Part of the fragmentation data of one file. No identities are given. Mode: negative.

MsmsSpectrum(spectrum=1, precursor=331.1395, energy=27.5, peaks={55.0175: 78, 57.0331: 44, 58.0046: 39, 59.0125: 825, 71.0125: 884, 72.9918: 41, 73.0282: 228, 82.0285: 39, 83.0126: 143, 85.0281: 389, 87.0074: 47, 89.0231: 441, 95.0125: 80, 99.0075: 87, 101.0232: 734, 113.0233: 324, 119.0339: 233, 125.0959: 54, 153.0189: 28, 159.0286: 39, 161.0447: 76, 179.0552: 28, 287.1038: 62, 331.1396: 999})

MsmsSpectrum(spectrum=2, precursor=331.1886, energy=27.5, peaks={71.0125: 192, 125.9924: 38, 141.0909: 73, 165.0159: 89, 193.0838: 166, 209.0786: 62, 221.0785: 53, 222.0868: 999, 223.0943: 503, 227.0903: 31, 254.0768: 88, 313.1786: 42, 331.1890: 289})

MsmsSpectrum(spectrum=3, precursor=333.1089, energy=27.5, peaks={59.0125: 298, 71.0125: 304, 73.0281: 86, 83.0125: 37, 85.0282: 133, 89.0232: 140, 94.0650: 39, 95.0126: 34, 99.0075: 33, 101.0232: 254, 106.0651: 101, 113.0232: 104, 119.0341: 60, 120.0446: 50, 122.0601: 136, 127.0387: 40, 132.0444: 51, 138.0550: 199, 161.0443: 50, 171.1015: 43, 201.1129: 41, 241.0978: 31, 289.1193: 999, 289.1690: 34, 290.1237: 74, 333.1091: 68})

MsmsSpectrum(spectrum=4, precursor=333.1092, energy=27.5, peaks={94.0649: 46, 104.0493: 33, 106.0649: 154, 120.0442: 58, 122.0600: 164, 132.0444: 81, 138.0550: 250, 150.0549: 33, 289.1192: 999, 290.1226: 69, 333.1090: 69})

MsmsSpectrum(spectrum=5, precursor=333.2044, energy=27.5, peaks={71.0125: 182, 125.9925: 39, 165.0160: 94, 221.0789: 58, 222.0868: 999, 223.0912: 61, 236.1025: 277, 254.0770: 106, 333.2046: 410})

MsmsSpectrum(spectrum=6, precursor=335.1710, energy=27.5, peaks={55.0174: 12, 59.0125: 176, 69.0333: 12, 71.0125: 132, 72.9916: 16, 73.0282: 37, 83.0126: 26, 85.0282: 57, 87.0074: 16, 89.0231: 46, 99.0076: 18, 101.0232: 89, 111.0078: 16, 113.0235: 42, 119.0338: 15, 127.1117: 16, 135.0440: 11, 155.1066: 26, 173.1174: 352, 174.1205: 15, 317.1598: 29, 335.1710: 999})

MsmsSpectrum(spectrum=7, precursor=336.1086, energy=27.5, peaks={59.0125: 114, 68.0128: 61, 69.0332: 999, 84.0443: 188, 93.0331: 39, 100.0390: 63, 102.0551: 37, 108.0439: 40, 110.0598: 108, 118.0652: 36, 128.0342: 408, 131.0365: 66, 137.0595: 40, 146.0602: 166, 147.0444: 44, 154.0507: 67, 174.0549: 128, 178.0863: 438, 179.0704: 63, 186.0761: 60, 191.0550: 41, 206.0816: 119, 208.0973: 220, 222.0764: 91, 248.1284: 57, 260.0933: 38, 292.1189: 134, 336.1086: 575})

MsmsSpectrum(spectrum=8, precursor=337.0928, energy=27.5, peaks={85.0282: 61, 93.0334: 63, 191.0553: 999, 192.0588: 36})

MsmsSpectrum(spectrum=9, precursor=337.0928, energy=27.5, peaks={59.0125: 39, 85.0282: 47, 93.0332: 55, 119.0491: 544, 163.0391: 999, 164.0421: 34, 173.0447: 46, 191.0554: 445, 337.0891: 53})

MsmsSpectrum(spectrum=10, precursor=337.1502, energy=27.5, peaks={58.0047: 35, 59.0125: 659, 71.0125: 404, 72.9917: 58, 85.0282: 170, 87.0074: 44, 89.0231: 373, 93.0335: 81, 101.0232: 252, 111.0076: 46, 113.0233: 159, 119.0338: 179, 191.0554: 999, 192.0597: 31, 337.1504: 703})

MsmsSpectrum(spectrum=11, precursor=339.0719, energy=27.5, peaks={176.0107: 98, 177.0184: 999, 178.0217: 44, 339.0717: 253})

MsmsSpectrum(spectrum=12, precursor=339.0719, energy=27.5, peaks={105.0333: 33, 133.0284: 74, 177.0184: 999, 178.0219: 44, 339.0717: 145})

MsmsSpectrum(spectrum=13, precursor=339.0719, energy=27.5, peaks={177.0184: 999, 178.0219: 39})

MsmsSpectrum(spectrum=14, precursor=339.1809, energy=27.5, peaks={139.0753: 58, 155.1067: 238, 171.1017: 280, 199.0969: 48, 217.1074: 999, 218.1106: 47})

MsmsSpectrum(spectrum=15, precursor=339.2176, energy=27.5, peaks={59.0125: 93, 71.0489: 393, 93.0333: 45, 93.0698: 40, 97.0646: 38, 109.0647: 152, 123.0804: 46, 125.0961: 69, 136.0517: 38, 137.0595: 94, 139.1114: 71, 151.1115: 39, 167.1063: 63, 171.1018: 999, 172.1051: 44, 173.0444: 52, 201.1123: 65, 249.1496: 41, 259.1704: 59, 261.1491: 71, 277.1813: 68, 279.1599: 80, 303.1600: 137, 306.1840: 46, 321.1701: 403, 321.2075: 430, 322.2096: 38, 339.2185: 38})

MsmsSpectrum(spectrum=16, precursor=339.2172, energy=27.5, peaks={57.0333: 33, 59.0124: 51, 123.0440: 78, 123.0805: 159, 139.1116: 113, 142.0260: 47, 151.1119: 65, 155.1429: 36, 199.1331: 312, 213.1118: 35, 245.1908: 167, 289.1807: 999, 290.1844: 67, 307.1912: 589, 308.1945: 42, 321.2069: 33, 324.1945: 115, 339.2172: 570})

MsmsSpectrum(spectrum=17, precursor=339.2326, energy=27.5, peaks={163.1119: 999, 164.1150: 41, 339.2326: 598})

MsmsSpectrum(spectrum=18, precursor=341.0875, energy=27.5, peaks={135.0441: 999, 136.0474: 32, 179.0341: 206, 341.0864: 96})

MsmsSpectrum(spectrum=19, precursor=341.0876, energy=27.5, peaks={59.0125: 55, 71.0125: 50, 72.9740: 67, 75.0074: 37, 89.0232: 38, 134.0363: 31, 135.0440: 999, 136.0473: 33, 163.0395: 35, 177.0394: 56, 179.0341: 928, 180.0371: 34, 195.0503: 87, 341.0844: 117})

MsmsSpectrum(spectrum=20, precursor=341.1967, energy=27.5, peaks={59.0125: 89, 71.0125: 77, 89.0231: 72, 101.0231: 34, 137.0961: 40, 141.0910: 390, 155.1068: 410, 171.1017: 172, 179.0551: 34, 199.0967: 127, 217.1075: 999, 218.1110: 44})

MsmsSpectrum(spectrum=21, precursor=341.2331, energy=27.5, peaks={59.0124: 15, 69.0332: 25, 71.0125: 9, 83.0490: 16, 84.0203: 52, 97.0282: 10, 97.0647: 112, 99.0439: 14, 125.0960: 15, 137.0964: 12, 165.1276: 9, 171.1018: 98, 175.1121: 9, 183.1380: 25, 185.1178: 8, 193.1226: 130, 194.1254: 7, 197.1538: 9, 211.1328: 31, 221.1175: 9, 225.1490: 224, 226.1527: 14, 243.1597: 90, 253.1441: 11, 291.1963: 14, 341.2330: 999})

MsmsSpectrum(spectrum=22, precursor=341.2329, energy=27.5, peaks={57.0332: 88, 58.0046: 37, 59.0125: 563, 71.0125: 464, 72.9916: 43, 85.0281: 71, 87.0073: 58, 89.0231: 532, 101.0232: 226, 113.0232: 177, 119.0339: 189, 125.0961: 99, 127.1118: 239, 137.0963: 68, 143.0340: 65, 155.1065: 33, 161.0443: 82, 165.0911: 37, 169.1221: 34, 171.1016: 220, 179.0552: 219, 199.0964: 34, 201.1125: 591, 202.1159: 32, 213.1125: 342, 305.2119: 53, 323.2224: 195, 341.2327: 999})

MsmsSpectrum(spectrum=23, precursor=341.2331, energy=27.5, peaks={57.0331: 18, 59.0125: 57, 69.0332: 17, 71.0124: 52, 84.0204: 220, 89.0231: 65, 97.0283: 50, 97.0647: 35, 99.0440: 50, 101.0231: 17, 113.0236: 16, 119.0339: 24, 125.0959: 33, 135.0807: 19, 171.1017: 290, 179.0557: 22, 183.1383: 126, 193.1227: 31, 201.1121: 21, 211.1328: 46, 215.1291: 34, 225.1497: 42, 243.1236: 32, 243.1591: 19, 251.1651: 17, 291.1975: 22, 323.1852: 29, 341.2329: 999})

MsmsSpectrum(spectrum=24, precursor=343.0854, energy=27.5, peaks={59.0124: 71, 69.0331: 39, 71.0489: 60, 85.0282: 81, 93.0332: 32, 99.0439: 74, 109.0646: 48, 121.0647: 42, 135.1168: 38, 171.1016: 139, 177.1272: 99, 187.0966: 46, 221.1176: 999, 222.1211: 58, 265.1088: 66, 343.0851: 866})

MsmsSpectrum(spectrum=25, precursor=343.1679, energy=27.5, peaks={59.0125: 999, 89.0231: 217, 121.0285: 421, 151.1332: 132, 168.9802: 152, 171.1024: 179, 181.0855: 165, 184.0340: 145, 201.0252: 210, 283.1709: 516, 296.1413: 323, 311.1646: 600})

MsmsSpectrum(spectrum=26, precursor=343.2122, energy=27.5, peaks={59.0125: 995, 68.0469: 120, 71.0126: 999, 89.0230: 166, 109.0646: 269, 121.0288: 170, 137.8435: 118, 150.9657: 123, 171.1014: 296, 194.1799: 116, 201.0247: 322, 207.1017: 295})

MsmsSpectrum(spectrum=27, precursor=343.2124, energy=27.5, peaks={123.0804: 66, 125.0960: 46, 127.1118: 34, 135.0805: 49, 153.0911: 232, 171.1017: 999, 172.1053: 39, 201.1125: 259, 289.1807: 97, 307.1914: 102, 325.2021: 54, 343.2123: 149})

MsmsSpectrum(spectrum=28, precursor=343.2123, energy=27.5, peaks={57.0333: 31, 58.0046: 13, 59.0124: 17, 71.0125: 30, 73.0281: 45, 83.0488: 12, 85.0282: 14, 97.0647: 40, 109.0646: 19, 111.0802: 39, 113.0960: 137, 123.0805: 53, 125.0961: 84, 135.0806: 23, 137.0962: 15, 141.0912: 40, 153.0912: 189, 155.1065: 16, 165.0918: 28, 171.1023: 23, 183.1019: 20, 187.0967: 17, 217.1076: 107, 229.1075: 83, 279.1962: 14, 307.1909: 11, 325.2030: 40, 343.2122: 999})

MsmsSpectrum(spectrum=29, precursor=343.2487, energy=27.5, peaks={121.1011: 98, 127.1115: 20, 137.0959: 20, 171.1017: 606, 172.1055: 23, 293.2121: 21, 343.2486: 999})

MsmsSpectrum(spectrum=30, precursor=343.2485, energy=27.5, peaks={59.0125: 15, 69.0331: 16, 71.0795: 12, 97.0646: 11, 99.0803: 45, 121.1012: 46, 123.0803: 11, 125.0960: 65, 127.1116: 16, 137.0958: 17, 139.1119: 12, 171.1017: 304, 172.1051: 13, 193.1227: 97, 201.1122: 61, 211.1335: 18, 225.1135: 11, 225.1489: 124, 243.1595: 52, 293.2116: 21, 343.2485: 999})

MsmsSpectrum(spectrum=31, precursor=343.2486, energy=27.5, peaks={57.0331: 7, 59.0125: 25, 69.0332: 18, 83.0489: 16, 97.0646: 14, 99.0802: 96, 123.0801: 9, 125.0961: 32, 137.0961: 18, 139.1118: 21, 149.1324: 9, 165.1276: 10, 171.1016: 102, 175.1118: 10, 193.1225: 166, 194.1254: 8, 197.1546: 8, 201.1122: 18, 211.1333: 56, 215.1286: 12, 225.1490: 226, 226.1519: 13, 243.1234: 34, 243.1597: 83, 293.2120: 17, 325.2018: 40, 325.2380: 9, 343.2484: 999})

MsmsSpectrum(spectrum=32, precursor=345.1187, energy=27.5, peaks={59.0125: 178, 71.0125: 137, 72.9917: 54, 85.0282: 33, 89.0231: 96, 101.0231: 64, 113.0233: 70, 119.0336: 33, 121.0649: 35, 139.0754: 999, 142.0153: 35, 173.0450: 50, 183.0655: 575, 225.0764: 31, 229.0424: 94, 257.1286: 33, 285.0403: 44})

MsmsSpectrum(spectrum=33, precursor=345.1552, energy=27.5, peaks={55.0175: 34, 57.0331: 26, 59.0125: 771, 71.0125: 488, 72.9917: 55, 73.0282: 71, 83.0125: 42, 85.0282: 161, 87.0075: 83, 89.0231: 406, 95.0125: 48, 99.0075: 33, 101.0232: 384, 113.0232: 149, 119.0339: 189, 121.1012: 104, 122.9912: 24, 143.0340: 27, 165.0913: 67, 183.1016: 46, 223.1331: 43, 241.1444: 25, 251.1292: 34, 345.1554: 999})

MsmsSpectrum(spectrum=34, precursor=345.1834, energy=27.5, peaks={59.0125: 441, 73.0013: 81, 78.9577: 86, 117.9757: 74, 123.0441: 159, 179.9826: 87, 186.9543: 116, 202.9871: 202, 248.1037: 211, 248.9603: 156, 290.9710: 333, 306.2337: 83, 309.1502: 197, 309.2069: 999, 313.1813: 813, 331.9125: 97, 338.7844: 87})

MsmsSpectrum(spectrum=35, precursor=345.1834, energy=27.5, peaks={50.0084: 81, 59.0124: 320, 64.9301: 112, 71.0783: 106, 71.0820: 232, 97.0279: 135, 120.8614: 92, 171.1020: 198, 172.1052: 169, 199.1119: 323, 213.1275: 264, 241.1599: 385, 283.1710: 188, 290.9720: 122, 291.1972: 223, 301.1806: 506, 309.2069: 999, 325.9709: 125})

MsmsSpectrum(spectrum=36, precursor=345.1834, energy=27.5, peaks={59.0124: 167, 70.0297: 999, 285.8832: 182, 291.1958: 791, 309.2061: 970, 336.8889: 209})

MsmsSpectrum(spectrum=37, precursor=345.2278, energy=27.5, peaks={57.0331: 12, 59.0124: 17, 69.8886: 14, 71.0125: 11, 71.0490: 8, 83.0489: 20, 84.0202: 12, 85.0282: 20, 85.0646: 8, 93.0334: 7, 99.0803: 40, 111.0803: 12, 113.0959: 9, 123.0806: 17, 125.0959: 22, 129.0908: 9, 137.0960: 13, 141.0907: 16, 151.1119: 13, 153.1273: 12, 159.0437: 10, 163.1119: 15, 169.1222: 8, 181.1225: 131, 182.1244: 7, 227.1282: 36, 245.1388: 28, 345.2278: 999})

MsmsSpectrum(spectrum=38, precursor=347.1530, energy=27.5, peaks={59.0125: 48, 87.0075: 188, 87.0263: 42, 103.0211: 46, 105.0368: 999, 141.0734: 37, 197.0996: 100, 215.1104: 50, 259.1370: 256, 347.1524: 811})

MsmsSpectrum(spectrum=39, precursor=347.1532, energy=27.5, peaks={87.0076: 226, 87.0262: 48, 103.0212: 50, 105.0368: 999, 141.0736: 43, 197.1001: 103, 205.0500: 31, 215.1106: 37, 259.1372: 329, 273.1497: 76, 301.1810: 49, 329.1749: 32, 347.1532: 926})

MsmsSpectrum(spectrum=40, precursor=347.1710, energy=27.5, peaks={58.0047: 36, 59.0125: 999, 71.0125: 640, 72.9917: 55, 85.0281: 119, 89.0231: 757, 95.0127: 44, 101.0231: 351, 113.0232: 252, 119.0338: 353, 131.0341: 34, 143.0344: 46, 167.0343: 31, 167.1068: 116, 179.0554: 84})

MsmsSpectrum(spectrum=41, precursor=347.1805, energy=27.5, peaks={56.0125: 66, 59.0124: 182, 109.0314: 70, 136.0155: 98, 183.1384: 104, 195.0689: 80, 291.1970: 226, 309.2070: 999, 347.1828: 252})

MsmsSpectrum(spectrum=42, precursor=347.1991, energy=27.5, peaks={91.0919: 79, 117.8706: 82, 120.9434: 76, 123.0806: 145, 125.0961: 343, 137.0956: 129, 141.0909: 206, 153.0907: 801, 171.1017: 142, 191.0684: 161, 193.0836: 448, 209.0786: 999, 219.0997: 100, 221.1160: 90, 223.0946: 261, 225.0730: 108, 231.0999: 227, 247.0937: 187, 249.1105: 667, 261.1871: 111, 270.2523: 87, 293.2114: 134, 301.1772: 137, 311.2237: 641, 319.1885: 108, 329.1727: 430})

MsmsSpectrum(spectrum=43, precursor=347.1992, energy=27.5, peaks={96.9589: 349, 120.0380: 221, 238.0608: 271, 309.2077: 420, 311.2222: 999, 314.7217: 264})

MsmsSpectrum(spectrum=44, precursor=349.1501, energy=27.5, peaks={59.0125: 38, 97.0647: 35, 123.0803: 126, 125.0961: 424, 143.1065: 39, 169.0862: 66, 187.0968: 999, 188.0995: 34, 201.1125: 42, 229.1078: 40})

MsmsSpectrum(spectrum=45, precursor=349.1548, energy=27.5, peaks={59.0125: 24, 165.1276: 206, 247.2065: 104, 273.1857: 46, 291.1963: 562, 292.1986: 47, 313.1787: 32, 349.1547: 999})

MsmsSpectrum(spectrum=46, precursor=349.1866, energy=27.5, peaks={55.0175: 14, 57.0331: 15, 59.0125: 133, 71.0125: 153, 73.0281: 29, 83.0125: 31, 85.0282: 59, 87.0073: 15, 89.0231: 24, 93.0334: 11, 95.0126: 12, 99.0074: 18, 101.0231: 67, 111.0076: 14, 113.0234: 26, 141.1274: 16, 149.0235: 12, 169.1223: 20, 187.1331: 320, 188.1363: 14, 331.1763: 29, 349.1864: 999})

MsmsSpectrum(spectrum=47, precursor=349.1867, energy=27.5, peaks={55.0175: 36, 58.0046: 49, 59.0125: 999, 71.0125: 831, 72.9917: 61, 73.0281: 96, 83.0126: 85, 85.0282: 219, 87.0077: 96, 89.0231: 514, 95.0125: 58, 99.0074: 62, 101.0231: 579, 113.0232: 290, 119.0338: 211, 141.0909: 89, 143.0336: 35, 161.0446: 156, 169.1223: 140, 179.0550: 31, 187.1329: 63, 191.0553: 49, 349.1866: 999})

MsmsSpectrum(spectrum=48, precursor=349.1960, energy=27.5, peaks={59.0124: 597, 67.0175: 292, 70.8853: 655, 96.9590: 999, 136.9847: 194, 167.0605: 229, 243.0652: 228, 261.2268: 217, 289.1806: 270, 311.2211: 481, 313.2379: 480})

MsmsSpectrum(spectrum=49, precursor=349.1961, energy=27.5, peaks={59.0125: 516, 96.9591: 190, 171.1015: 603, 190.9196: 132, 293.2112: 654, 311.2221: 999, 349.1996: 621})

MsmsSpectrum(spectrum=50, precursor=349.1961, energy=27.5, peaks={59.0124: 507, 61.0637: 184, 96.9590: 999, 139.1117: 320, 194.9948: 229, 240.0611: 226, 311.2214: 679, 331.3615: 229})

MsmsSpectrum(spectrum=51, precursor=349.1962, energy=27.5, peaks={59.0124: 134, 71.0127: 103, 87.0077: 105, 96.9589: 87, 139.1114: 76, 143.0705: 66, 144.8376: 53, 170.8604: 60, 171.1018: 88, 171.1735: 52, 199.0740: 60, 215.0898: 63, 238.0817: 999, 293.2127: 178, 311.2219: 398, 331.1677: 72, 347.1538: 92, 349.1979: 264})

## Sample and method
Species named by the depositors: Hydrangea macrophylla
Instrument: Q Exactive
Project: Reference metabolome of Hydrangea macrophylla, several tissues, redundant spectra removed
